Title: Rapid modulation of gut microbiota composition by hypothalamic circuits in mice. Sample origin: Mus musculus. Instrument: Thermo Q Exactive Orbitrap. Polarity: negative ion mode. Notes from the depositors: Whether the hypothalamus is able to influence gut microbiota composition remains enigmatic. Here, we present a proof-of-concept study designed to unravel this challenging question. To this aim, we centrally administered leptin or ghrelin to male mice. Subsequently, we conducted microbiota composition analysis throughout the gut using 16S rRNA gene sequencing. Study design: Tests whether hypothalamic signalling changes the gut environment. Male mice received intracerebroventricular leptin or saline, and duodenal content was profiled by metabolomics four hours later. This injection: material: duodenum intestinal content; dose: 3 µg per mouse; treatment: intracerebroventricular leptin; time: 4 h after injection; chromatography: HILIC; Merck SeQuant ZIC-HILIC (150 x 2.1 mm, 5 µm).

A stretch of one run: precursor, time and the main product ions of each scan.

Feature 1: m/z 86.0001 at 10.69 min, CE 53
56.3016 (157)
58.7788 (163)
74.4902 (150)
75.7820 (160)
86.0003 (1000)

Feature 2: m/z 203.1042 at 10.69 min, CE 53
91.9920 (1000)
116.0726 (648)
173.0948 (701)
190.0906 (630)
203.1043 (838)

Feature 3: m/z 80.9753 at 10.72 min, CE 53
52.8833 (877)
66.0181 (1000)

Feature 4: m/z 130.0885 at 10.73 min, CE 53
58.6818 (38)
84.0287 (46)
111.1053 (46)
115.7256 (50)
130.0887 (1000)

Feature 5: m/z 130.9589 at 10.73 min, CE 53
62.9012 (423)
87.0455 (736)
87.9552 (406)
91.9898 (1000)

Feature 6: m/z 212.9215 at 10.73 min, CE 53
55.0067 (275)
91.9901 (1000)
128.9614 (631)
173.1757 (394)
190.1803 (419)

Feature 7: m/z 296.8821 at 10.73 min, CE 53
52.0256 (548)
58.7586 (559)
69.2906 (600)
89.8452 (523)
91.9922 (1000)
92.7253 (708)
110.8444 (600)
207.4566 (775)
215.6613 (678)

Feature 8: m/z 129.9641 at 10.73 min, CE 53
50.8428 (790)
53.6045 (793)
73.3615 (831)
85.4226 (837)
91.9903 (950)
108.1145 (1000)

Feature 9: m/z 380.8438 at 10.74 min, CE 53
52.2814 (677)
52.7111 (820)
74.2341 (789)
104.0808 (789)
105.2571 (818)
118.8660 (869)
127.6748 (956)
163.7525 (951)
176.4305 (944)
202.3647 (885)
204.6943 (1000)

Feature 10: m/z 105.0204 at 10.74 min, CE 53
59.0138 (835)
72.9934 (379)
75.0092 (200)
103.1402 (164)
105.0207 (1000)

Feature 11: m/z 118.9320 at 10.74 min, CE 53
50.9427 (839)
71.0620 (952)
91.0125 (931)
92.8988 (1000)

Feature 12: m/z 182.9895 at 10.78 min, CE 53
68.9959 (1000)
112.9871 (252)

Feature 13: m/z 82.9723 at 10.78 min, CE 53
67.0925 (1000)
70.2672 (896)
76.9573 (973)

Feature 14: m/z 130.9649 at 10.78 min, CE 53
51.3260 (243)
53.2341 (210)
76.1917 (260)
76.8508 (239)
91.9891 (1000)

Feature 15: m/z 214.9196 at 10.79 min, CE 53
53.0404 (396)
65.2227 (484)
88.2426 (490)
91.9888 (1000)
91.9947 (929)
205.5668 (487)

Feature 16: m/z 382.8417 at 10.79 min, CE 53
59.9510 (617)
108.8450 (797)
158.0797 (1000)
167.1886 (865)

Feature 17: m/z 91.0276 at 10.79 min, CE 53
60.0807 (811)
73.7295 (928)
74.6258 (1000)
85.3709 (916)

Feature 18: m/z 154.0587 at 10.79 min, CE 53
52.9200 (859)
73.9744 (830)
91.9901 (1000)
107.8490 (897)
113.9041 (812)

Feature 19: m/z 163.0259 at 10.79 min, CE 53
57.4165 (767)
96.7309 (867)
102.4721 (816)
107.9466 (783)
108.3670 (796)
159.3008 (1000)

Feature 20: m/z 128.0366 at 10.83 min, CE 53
51.6203 (44)
58.6751 (49)
73.8792 (49)
86.6926 (53)
90.3633 (64)
91.9919 (124)
128.0367 (1000)

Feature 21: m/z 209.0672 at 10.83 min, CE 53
53.0310 (218)
60.6141 (248)
63.3510 (247)
91.9872 (486)
91.9934 (1000)
96.5818 (257)
98.3108 (253)

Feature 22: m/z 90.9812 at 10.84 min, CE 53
54.5689 (1000)
68.9973 (763)
70.2468 (1000)
78.3487 (966)

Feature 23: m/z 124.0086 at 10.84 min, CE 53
53.9253 (25)
57.5964 (21)
60.6086 (23)
73.6077 (25)
79.9578 (1000)
81.7953 (24)
83.2505 (27)
124.0086 (390)

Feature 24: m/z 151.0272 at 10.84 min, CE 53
53.0383 (187)
65.9985 (236)
91.9929 (1000)
101.0954 (264)
108.0217 (843)
151.0277 (836)

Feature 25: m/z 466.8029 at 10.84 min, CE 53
64.8605 (660)
74.2900 (702)
74.7764 (657)
83.7525 (895)
84.3234 (769)
114.7636 (763)
146.0219 (914)
148.9913 (773)
192.4955 (1000)
418.2801 (843)

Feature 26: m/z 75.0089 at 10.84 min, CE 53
52.8461 (200)
75.0091 (1000)

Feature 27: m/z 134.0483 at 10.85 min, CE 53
50.2559 (150)
66.2424 (163)
73.5870 (204)
91.9921 (202)
107.0377 (469)
107.5528 (205)
112.2923 (168)
129.6876 (190)
131.4499 (169)
134.0489 (1000)

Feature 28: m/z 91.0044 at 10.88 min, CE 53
51.5076 (835)
58.6609 (758)
70.4289 (896)
74.9251 (843)
82.0853 (774)
85.6368 (1000)

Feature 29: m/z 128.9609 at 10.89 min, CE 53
59.9727 (821)
92.9243 (856)
102.1766 (1000)
111.6192 (805)
117.6594 (917)

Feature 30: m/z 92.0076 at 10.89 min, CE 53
74.8779 (935)
87.1101 (1000)
89.3986 (929)
